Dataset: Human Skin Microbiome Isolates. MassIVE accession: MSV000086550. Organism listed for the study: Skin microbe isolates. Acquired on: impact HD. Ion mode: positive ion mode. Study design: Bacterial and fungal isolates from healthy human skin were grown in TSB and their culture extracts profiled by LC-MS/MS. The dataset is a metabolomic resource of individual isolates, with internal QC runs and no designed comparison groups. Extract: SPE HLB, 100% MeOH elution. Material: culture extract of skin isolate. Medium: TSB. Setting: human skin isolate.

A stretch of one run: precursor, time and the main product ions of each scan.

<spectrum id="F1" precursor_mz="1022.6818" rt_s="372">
<Mz>685.4492 1022.6802 441.2651 227.1583 686.4542 469.3220 582.4118 338.2234 451.3115 342.1933 328.1764 564.3990 554.3516 229.1024 86.0659 356.2345 360.2060 245.1715 687.4578 909.5883 199.1618 395.2573 681.4803 455.2814 583.4138 326.2345 442.2681 201.1052</Mz>
<relInt>1.000 0.776 0.528 0.456 0.444 0.417 0.395 0.354 0.297 0.245 0.235 0.230 0.208 0.194 0.189 0.180 0.165 0.159 0.147 0.146 0.141 0.137 0.137 0.135 0.128 0.125 0.124 0.124</relInt>
</spectrum>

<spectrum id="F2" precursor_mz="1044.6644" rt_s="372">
<Mz>1044.6622 801.4837 931.5787</Mz>
<relInt>1.000 0.009 0.009</relInt>
</spectrum>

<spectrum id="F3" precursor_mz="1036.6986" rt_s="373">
<Mz>685.4500 1036.6959 441.2655 686.4540 483.3384 596.4255 227.1588 328.1765 352.2399 465.3284 554.3538 370.2506 578.4165 695.4981 923.6122 360.2050 1018.6847 229.1022 199.1620 711.4564 667.4387 597.4289 342.1936 687.4565 1008.6989 86.0654 459.2751 245.1705</Mz>
<relInt>1.000 0.938 0.406 0.377 0.263 0.258 0.218 0.192 0.177 0.152 0.150 0.142 0.138 0.138 0.125 0.115 0.115 0.108 0.104 0.102 0.100 0.099 0.094 0.093 0.091 0.083 0.081 0.080</relInt>
</spectrum>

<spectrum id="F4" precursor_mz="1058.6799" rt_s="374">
<Mz>1058.6796 707.4327 814.4911</Mz>
<relInt>1.000 0.007 0.005</relInt>
</spectrum>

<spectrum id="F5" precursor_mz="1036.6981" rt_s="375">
<Mz>685.4505 1036.6969 441.2655 686.4543 596.4259 483.3389 227.1590 352.2398 328.1773 465.3284 370.2509 554.3531 923.6105 695.4958 578.4160 1018.6856 342.1932 229.1025 360.2043 245.1708 711.4543 597.4284 667.4390 86.0656 442.2684 199.1620 1008.7028 687.4561</Mz>
<relInt>1.000 0.954 0.441 0.386 0.284 0.257 0.245 0.225 0.190 0.185 0.165 0.157 0.147 0.145 0.134 0.123 0.112 0.111 0.109 0.106 0.101 0.098 0.095 0.095 0.095 0.091 0.090 0.088</relInt>
</spectrum>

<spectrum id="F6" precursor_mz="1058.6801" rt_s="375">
<Mz>1058.6793 707.4336</Mz>
<relInt>1.000 0.006</relInt>
</spectrum>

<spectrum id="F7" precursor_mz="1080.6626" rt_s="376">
<Mz>1080.6594 1062.6454 1058.6742 1059.6724 1063.6586 1076.6415 551.4993</Mz>
<relInt>1.000 0.054 0.041 0.038 0.025 0.025 0.019</relInt>
</spectrum>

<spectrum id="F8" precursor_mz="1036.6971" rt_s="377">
<Mz>685.4507 1036.6984 441.2651 686.4542 596.4261 483.3380 227.1592 352.2389 465.3277 328.1768 554.3522 370.2520 923.6125 695.4970 342.1924 578.4154 1018.6846 229.1024 360.2057 199.1625 245.1711 442.2670 86.0658 667.4400 711.4549 597.4281 687.4562 1008.7042</Mz>
<relInt>1.000 0.886 0.440 0.369 0.310 0.275 0.240 0.237 0.196 0.180 0.164 0.151 0.144 0.143 0.137 0.135 0.124 0.112 0.108 0.101 0.101 0.100 0.100 0.100 0.097 0.095 0.087 0.085</relInt>
</spectrum>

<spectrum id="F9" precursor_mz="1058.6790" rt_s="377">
<Mz>1058.6791</Mz>
<relInt>1.000</relInt>
</spectrum>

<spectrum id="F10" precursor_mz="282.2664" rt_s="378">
<Mz>88.0467 102.0630 97.0730 74.0262 116.0824 144.1171 240.2524 200.1797 186.1609</Mz>
<relInt>1.000 0.560 0.202 0.195 0.188 0.185 0.183 0.161 0.159</relInt>
</spectrum>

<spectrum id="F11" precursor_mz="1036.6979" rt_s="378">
<Mz>685.4509 1036.6975 441.2664 686.4540 596.4266 483.3391 227.1594 352.2397 328.1772 465.3278 370.2504 554.3544 695.4978 229.1024 578.4150 1018.6866 923.6125 342.1935 199.1623 86.0656 597.4274 245.1712 360.2050 711.4536 667.4418 459.2779 484.3427 326.2341</Mz>
<relInt>1.000 0.842 0.447 0.352 0.267 0.255 0.240 0.202 0.199 0.185 0.177 0.145 0.133 0.122 0.118 0.117 0.116 0.115 0.108 0.104 0.103 0.094 0.094 0.094 0.088 0.087 0.086 0.086</relInt>
</spectrum>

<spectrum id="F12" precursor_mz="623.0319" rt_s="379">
<Mz>540.0040 623.0310 477.9850 558.0151 393.9640 475.9903 455.9828 415.9662 413.9706 331.9442 541.0056 351.9520 289.9312 457.9792 329.9471 353.9474 287.9359 333.9402 373.9570 290.9156 269.9243</Mz>
<relInt>1.000 0.963 0.391 0.327 0.235 0.216 0.195 0.152 0.140 0.116 0.101 0.090 0.068 0.059 0.046 0.045 0.044 0.044 0.043 0.041 0.040</relInt>
</spectrum>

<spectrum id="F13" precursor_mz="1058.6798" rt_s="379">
<Mz>1058.6782 814.4976 707.4359</Mz>
<relInt>1.000 0.007 0.005</relInt>
</spectrum>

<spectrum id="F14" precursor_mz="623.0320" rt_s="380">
<Mz>540.0043 623.0315 477.9861 558.0144 393.9630 475.9891 455.9822 413.9716 415.9662 331.9443 541.0069 351.9513 289.9311 353.9455 457.9785 269.9246 291.9255 329.9482 395.9617 125.9668</Mz>
<relInt>1.000 0.803 0.365 0.341 0.254 0.228 0.194 0.154 0.147 0.119 0.095 0.088 0.067 0.059 0.058 0.052 0.047 0.046 0.042 0.041</relInt>
</spectrum>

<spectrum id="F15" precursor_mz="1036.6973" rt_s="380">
<Mz>685.4500 1036.6969 686.4551 441.2650 596.4280 483.3383 465.3297 352.2389 227.1603 695.4996 442.2687 328.1778 370.2512 923.6094 1018.6859 342.1942 326.2328 578.4156 199.1630 229.1024 554.3535 597.4286 711.4547 86.0655 924.6196 1019.6921 360.2041 677.4833</Mz>
<relInt>1.000 0.921 0.424 0.376 0.298 0.230 0.198 0.189 0.179 0.157 0.135 0.131 0.130 0.126 0.122 0.116 0.110 0.108 0.104 0.103 0.096 0.096 0.093 0.091 0.082 0.079 0.078 0.077</relInt>
</spectrum>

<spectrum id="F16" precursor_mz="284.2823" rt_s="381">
<Mz>284.2821 88.0440 102.0632 116.0792 97.0347 130.0975 214.1979</Mz>
<relInt>1.000 0.116 0.086 0.074 0.043 0.038 0.038</relInt>
</spectrum>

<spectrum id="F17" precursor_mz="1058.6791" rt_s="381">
<Mz>1058.6802 1058.4968</Mz>
<relInt>1.000 0.011</relInt>
</spectrum>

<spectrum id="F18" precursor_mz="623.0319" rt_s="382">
<Mz>540.0038 623.0316 477.9859 558.0141 393.9636 475.9898 455.9822 413.9703 415.9652 331.9436 351.9513 541.0059 457.9783 289.9307 287.9351 353.9455 269.9225 373.9566 333.9401 291.9263 329.9483 395.9598 125.9664</Mz>
<relInt>1.000 0.817 0.375 0.311 0.236 0.228 0.215 0.152 0.137 0.114 0.096 0.093 0.068 0.055 0.050 0.047 0.046 0.045 0.043 0.043 0.042 0.042 0.042</relInt>
</spectrum>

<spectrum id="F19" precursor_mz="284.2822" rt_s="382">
<Mz>284.2826 88.0460 102.0606 97.0741 144.1177 200.1823 116.0810 100.0480 142.0972 69.0358 198.0628 83.0550 74.0299</Mz>
<relInt>1.000 0.121 0.101 0.043 0.039 0.036 0.029 0.026 0.025 0.024 0.024 0.022 0.020</relInt>
</spectrum>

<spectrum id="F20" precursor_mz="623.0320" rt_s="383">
<Mz>540.0038 623.0320 477.9846 558.0155 393.9637 475.9894 455.9838 415.9660 413.9707 331.9451 541.0073 351.9523 457.9806 289.9324 287.9364 290.9159 353.9467 291.9268 269.9245 125.9656 373.9551 333.9395</Mz>
<relInt>1.000 0.818 0.359 0.324 0.255 0.223 0.187 0.145 0.142 0.123 0.092 0.087 0.065 0.062 0.054 0.050 0.048 0.046 0.044 0.043 0.043 0.042</relInt>
</spectrum>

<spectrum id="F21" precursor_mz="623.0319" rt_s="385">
<Mz>540.0037 623.0316 477.9856 558.0146 393.9635 475.9898 455.9824 415.9667 413.9709 331.9442 351.9516 541.0058 289.9317 457.9779 353.9471 373.9564 269.9236 287.9340 333.9393 329.9486 395.9601</Mz>
<relInt>1.000 0.792 0.376 0.304 0.240 0.222 0.192 0.143 0.135 0.130 0.093 0.090 0.073 0.064 0.052 0.051 0.048 0.044 0.042 0.042 0.041</relInt>
</spectrum>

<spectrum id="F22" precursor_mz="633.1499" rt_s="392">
<Mz>633.1473 357.0589 355.0631 223.0485 356.0644 300.0495 225.0397 286.0002 358.0628 284.9982 299.0482 301.0480 286.9952 194.9841 361.0179 281.0423 282.0423 359.0590 283.0349 266.9813 293.1016 268.9780 226.0382 363.0234</Mz>
<relInt>1.000 0.177 0.143 0.137 0.090 0.082 0.075 0.067 0.062 0.059 0.057 0.048 0.043 0.037 0.037 0.035 0.029 0.029 0.028 0.028 0.028 0.027 0.026 0.025</relInt>
</spectrum>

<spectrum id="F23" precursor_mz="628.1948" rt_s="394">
<Mz>355.0606 223.0469 284.9971 299.0508 356.0623 225.0272 359.0208 300.0522 357.0612 281.0375 266.9860 224.0481 285.9987 625.0396 73.0134 360.0178 371.0919 429.0862 303.0089 167.0354 341.0078 301.0496 286.9977 358.0612 297.0663 361.0148 149.0213 226.0274</Mz>
<relInt>1.000 0.604 0.502 0.490 0.447 0.406 0.337 0.229 0.203 0.165 0.146 0.142 0.125 0.124 0.113 0.104 0.101 0.097 0.093 0.091 0.091 0.089 0.087 0.083 0.080 0.075 0.072 0.066</relInt>
</spectrum>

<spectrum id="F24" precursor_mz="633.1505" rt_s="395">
<Mz>633.1499 357.0600 355.0635 286.9908 223.0463 301.0485 299.0519 285.9970 358.0583 225.0293 361.0187 356.0606 284.9977 226.0258 227.0242 431.0756 167.0365 224.0483 267.9856 303.0084 73.0137 375.0675 359.0143 359.0562 343.0100 300.0546 373.0974 268.9848</Mz>
<relInt>1.000 0.228 0.160 0.143 0.137 0.111 0.100 0.097 0.093 0.087 0.082 0.070 0.069 0.054 0.053 0.051 0.049 0.046 0.046 0.044 0.040 0.040 0.039 0.036 0.035 0.030 0.030 0.030</relInt>
</spectrum>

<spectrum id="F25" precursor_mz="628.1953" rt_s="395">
<Mz>355.0609 223.0463 284.9964 299.0498 356.0610 225.0259 357.0593 359.0195 300.0501 285.9966 625.0423 281.0396 371.0970 266.9832 167.0361 73.0144 429.0829 360.0230 341.0091 373.0848 301.0453 149.0225 224.0478 226.0259 286.9951 297.0688 303.0086 372.0901</Mz>
<relInt>1.000 0.533 0.533 0.508 0.410 0.294 0.273 0.266 0.181 0.162 0.137 0.132 0.132 0.119 0.118 0.118 0.112 0.109 0.102 0.100 0.090 0.089 0.080 0.079 0.074 0.073 0.072 0.069</relInt>
</spectrum>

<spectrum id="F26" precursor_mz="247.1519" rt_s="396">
<Mz>124.0608 148.0641 120.0540 107.0322 154.0499 98.0307 165.0926 83.0294 125.0662 153.0425 70.0328 172.0905</Mz>
<relInt>1.000 0.267 0.147 0.142 0.127 0.092 0.090 0.071 0.069 0.063 0.058 0.043</relInt>
</spectrum>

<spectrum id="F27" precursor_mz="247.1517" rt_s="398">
<Mz>124.0609 148.0636 120.0548 154.0517 165.0927 83.0299 125.0621 98.0314 172.0913</Mz>
<relInt>1.000 0.282 0.161 0.129 0.113 0.076 0.056 0.052 0.040</relInt>
</spectrum>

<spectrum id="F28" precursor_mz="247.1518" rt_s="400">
<Mz>124.0609 148.0636 120.0549 154.0495 165.0924 83.0298</Mz>
<relInt>1.000 0.220 0.136 0.097 0.075 0.048</relInt>
</spectrum>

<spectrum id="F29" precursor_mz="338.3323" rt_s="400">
<Mz>256.2494 338.3349 257.2536 266.1771 135.0724 134.0711</Mz>
<relInt>1.000 0.155 0.130 0.048 0.042 0.042</relInt>
</spectrum>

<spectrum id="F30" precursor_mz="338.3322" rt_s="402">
<Mz>256.2496 257.2529 338.3342 134.0744</Mz>
<relInt>1.000 0.270 0.164 0.080</relInt>
</spectrum>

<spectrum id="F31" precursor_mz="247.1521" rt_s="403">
<Mz>124.0613 148.0639 154.0515 120.0538 107.0313 165.0914 125.0617 98.0299 103.0255</Mz>
<relInt>1.000 0.190 0.152 0.130 0.083 0.073 0.072 0.064 0.054</relInt>
</spectrum>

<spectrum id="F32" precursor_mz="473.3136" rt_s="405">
<Mz>361.1833 305.1191 249.0530 362.1886 417.2508 306.1209 363.1655 251.0300 307.1006 473.3101</Mz>
<relInt>1.000 0.560 0.335 0.243 0.205 0.180 0.108 0.079 0.066 0.050</relInt>
</spectrum>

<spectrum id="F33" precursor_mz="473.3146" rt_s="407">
<Mz>361.1833 305.1187 249.0519 362.1880 306.1189 251.0318 417.2471 470.3079 307.0979 473.3121 363.1847</Mz>
<relInt>1.000 0.767 0.350 0.281 0.199 0.135 0.131 0.099 0.098 0.069 0.051</relInt>
</spectrum>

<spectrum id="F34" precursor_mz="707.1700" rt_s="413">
<Mz>707.1697 357.0588 299.0498 355.0643 356.0616 223.0469 361.0172 284.9972 194.9824 301.0466 300.0545 359.0239 225.0332 360.0219 429.0811 224.0478 431.0799 343.0013 537.4727 281.0369 286.9946 358.0600 373.0938 285.9993 302.0474 523.4597 430.0918 372.0963</Mz>
<relInt>1.000 0.223 0.180 0.167 0.134 0.112 0.097 0.088 0.074 0.070 0.069 0.062 0.060 0.060 0.059 0.058 0.057 0.051 0.047 0.045 0.042 0.042 0.042 0.037 0.036 0.036 0.034 0.031</relInt>
</spectrum>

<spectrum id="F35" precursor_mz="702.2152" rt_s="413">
<Mz>355.0621 299.0496 359.0191 223.0465 356.0626 284.9972 357.0609 371.0908 225.0263 429.0827 300.0504 360.0204 341.0064 167.0337 285.9983 149.0206 73.0138 281.0387 297.0710 224.0508 301.0474 430.0859 266.9847 372.0887 194.9843 361.0199 431.0815 207.0165</Mz>
<relInt>1.000 0.597 0.505 0.458 0.408 0.302 0.246 0.220 0.212 0.179 0.158 0.152 0.124 0.118 0.115 0.103 0.103 0.102 0.102 0.101 0.099 0.092 0.087 0.084 0.078 0.077 0.075 0.073</relInt>
</spectrum>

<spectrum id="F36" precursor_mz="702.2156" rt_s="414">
<Mz>355.0614 299.0519 359.0192 356.0617 223.0461 284.9974 225.0271 371.0939 429.0833 357.0598 360.0185 341.0093 300.0528 361.0184 167.0330 301.0502 224.0488 194.9833 73.0133 149.0215 281.0358 286.0008 430.0842 266.9812 297.0695 226.0275 373.0811 358.0598</Mz>
<relInt>1.000 0.602 0.585 0.493 0.434 0.399 0.276 0.273 0.261 0.242 0.206 0.191 0.168 0.149 0.119 0.117 0.113 0.111 0.108 0.106 0.103 0.096 0.091 0.091 0.088 0.087 0.085 0.079</relInt>
</spectrum>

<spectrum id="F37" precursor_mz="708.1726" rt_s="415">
<Mz>708.1705 357.0601 356.0587 361.0161 355.0595 301.0471 358.0563 360.0203 223.0468 284.9984 523.4659 302.0484 432.0795 299.0499 362.0162 285.9989 225.0337 430.0842 537.4882 91.0266 373.0884 359.0583 363.0116 287.9955 524.4785 538.4727 226.0479 286.9901</Mz>
<relInt>1.000 0.164 0.146 0.128 0.082 0.081 0.079 0.072 0.063 0.060 0.060 0.059 0.056 0.056 0.053 0.052 0.051 0.051 0.042 0.042 0.041 0.040 0.038 0.037 0.035 0.035 0.035 0.035</relInt>
</spectrum>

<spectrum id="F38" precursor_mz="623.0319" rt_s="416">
<Mz>540.0037 623.0312 477.9857 558.0156 393.9642 475.9891 455.9838 415.9666 413.9702 331.9433 351.9507 541.0050 457.9800 289.9312 395.9605 373.9564 291.9265 269.9234 353.9462</Mz>
<relInt>1.000 0.836 0.374 0.313 0.230 0.230 0.192 0.142 0.140 0.126 0.093 0.089 0.068 0.067 0.045 0.045 0.044 0.044 0.043</relInt>
</spectrum>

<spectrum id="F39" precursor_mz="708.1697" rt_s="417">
<Mz>708.1725 357.0562 537.4810 301.0537 356.0588 223.0446 361.0217 663.4476 523.4664 363.0133 287.9950 302.0446 225.0428 373.0892 360.0172 705.5468 300.0570 535.4709 358.0542 311.2839 299.2462 355.0591</Mz>
<relInt>1.000 0.190 0.137 0.131 0.114 0.086 0.084 0.072 0.071 0.070 0.067 0.063 0.062 0.060 0.052 0.049 0.048 0.047 0.046 0.046 0.045 0.045</relInt>
</spectrum>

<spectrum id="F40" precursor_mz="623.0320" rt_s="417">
<Mz>540.0038 623.0320 477.9857 558.0155 393.9639 475.9896 455.9826 331.9438 415.9669 413.9708 351.9511 541.0058 289.9308 457.9792 353.9468 287.9355 269.9227 291.9268 329.9496 290.9152 373.9581 333.9386 395.9605</Mz>
<relInt>1.000 0.809 0.383 0.353 0.258 0.248 0.220 0.148 0.144 0.144 0.104 0.102 0.072 0.066 0.056 0.051 0.050 0.049 0.045 0.043 0.042 0.042 0.041</relInt>
</spectrum>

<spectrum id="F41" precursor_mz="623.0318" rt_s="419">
<Mz>540.0035 623.0316 477.9852 558.0146 393.9635 475.9889 455.9838 413.9707 331.9442 415.9654 541.0073 351.9514 457.9796 289.9324 287.9367 291.9261 269.9233 125.9651 373.9561 329.9481 290.9144 333.9396 395.9590 559.0181 353.9461</Mz>
<relInt>1.000 0.920 0.395 0.339 0.243 0.240 0.205 0.143 0.136 0.129 0.103 0.099 0.064 0.063 0.053 0.051 0.049 0.045 0.045 0.044 0.043 0.042 0.042 0.041 0.040</relInt>
</spectrum>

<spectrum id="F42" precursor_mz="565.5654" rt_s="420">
<Mz>310.3003 282.2663 311.2988 299.2943 281.2829 283.2687 327.3247 309.3143 300.2956 312.3041 328.3330</Mz>
<relInt>1.000 0.735 0.258 0.220 0.207 0.178 0.168 0.088 0.076 0.054 0.041</relInt>
</spectrum>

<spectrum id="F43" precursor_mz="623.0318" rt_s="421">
<Mz>540.0034 623.0319 477.9851 558.0148 393.9641 475.9894 455.9830 415.9666 413.9714 331.9432 541.0048 351.9512 289.9311 457.9795 269.9237 395.9607 353.9466 290.9141 373.9554</Mz>
<relInt>1.000 0.869 0.389 0.336 0.243 0.241 0.198 0.140 0.134 0.124 0.096 0.088 0.070 0.062 0.050 0.048 0.048 0.047 0.043</relInt>
</spectrum>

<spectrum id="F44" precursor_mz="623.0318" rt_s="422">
<Mz>540.0035 623.0311 477.9854 558.0156 475.9896 393.9638 455.9823 413.9706 415.9662 331.9439 351.9504 541.0071 289.9316 457.9800 353.9458 290.9149 269.9236 395.9594 373.9557 125.9660 333.9398 287.9355</Mz>
<relInt>1.000 0.862 0.407 0.345 0.247 0.237 0.193 0.155 0.142 0.127 0.104 0.087 0.079 0.067 0.053 0.051 0.050 0.046 0.045 0.044 0.043 0.041</relInt>
</spectrum>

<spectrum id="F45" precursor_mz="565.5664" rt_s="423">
<Mz>310.2999 282.2668 283.2706 327.3257 311.3016 309.3164 281.2829 299.2939 328.3286 284.2794 300.2955 565.5607</Mz>
<relInt>1.000 0.923 0.245 0.225 0.198 0.194 0.185 0.166 0.070 0.058 0.044 0.040</relInt>
</spectrum>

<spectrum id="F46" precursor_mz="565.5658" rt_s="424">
<Mz>282.2663 310.2992 311.3024 283.2686 281.2831 327.3268 299.2945 309.3187 328.3269 312.3120 300.2972</Mz>
<relInt>1.000 0.896 0.252 0.226 0.198 0.198 0.190 0.115 0.060 0.058 0.054</relInt>
</spectrum>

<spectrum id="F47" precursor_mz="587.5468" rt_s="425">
<Mz>587.5479 558.0107 585.4363 437.1944 455.9876 559.0186 123.0167 107.9402 283.2491 310.3020</Mz>
<relInt>1.000 0.122 0.051 0.031 0.025 0.023 0.023 0.018 0.018 0.018</relInt>
</spectrum>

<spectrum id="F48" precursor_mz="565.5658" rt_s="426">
<Mz>310.2996 282.2670 311.3034 283.2708 299.2935 281.2828 327.3278 309.3152 300.2972 565.5583 328.3306 312.3067</Mz>
<relInt>1.000 0.997 0.241 0.225 0.202 0.197 0.172 0.155 0.062 0.054 0.052 0.042</relInt>
</spectrum>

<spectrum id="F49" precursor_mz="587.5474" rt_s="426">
<Mz>587.5470 558.0136 585.4398 559.0162 586.0355 455.9778 437.1897</Mz>
<relInt>1.000 0.130 0.045 0.022 0.019 0.017 0.017</relInt>
</spectrum>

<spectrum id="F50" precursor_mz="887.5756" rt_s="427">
<Mz>887.5747 645.3495 194.9829 299.2477 646.3441 717.4755 524.4711 300.2537 523.4691 509.4524 647.3594</Mz>
<relInt>1.000 0.059 0.019 0.018 0.012 0.011 0.011 0.010 0.009 0.006 0.006</relInt>
</spectrum>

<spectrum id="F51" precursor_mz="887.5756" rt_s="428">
<Mz>887.5748 645.3483 194.9835 299.2465 646.3450 300.2484 717.4625 301.2604</Mz>
<relInt>1.000 0.061 0.044 0.026 0.020 0.017 0.011 0.009</relInt>
</spectrum>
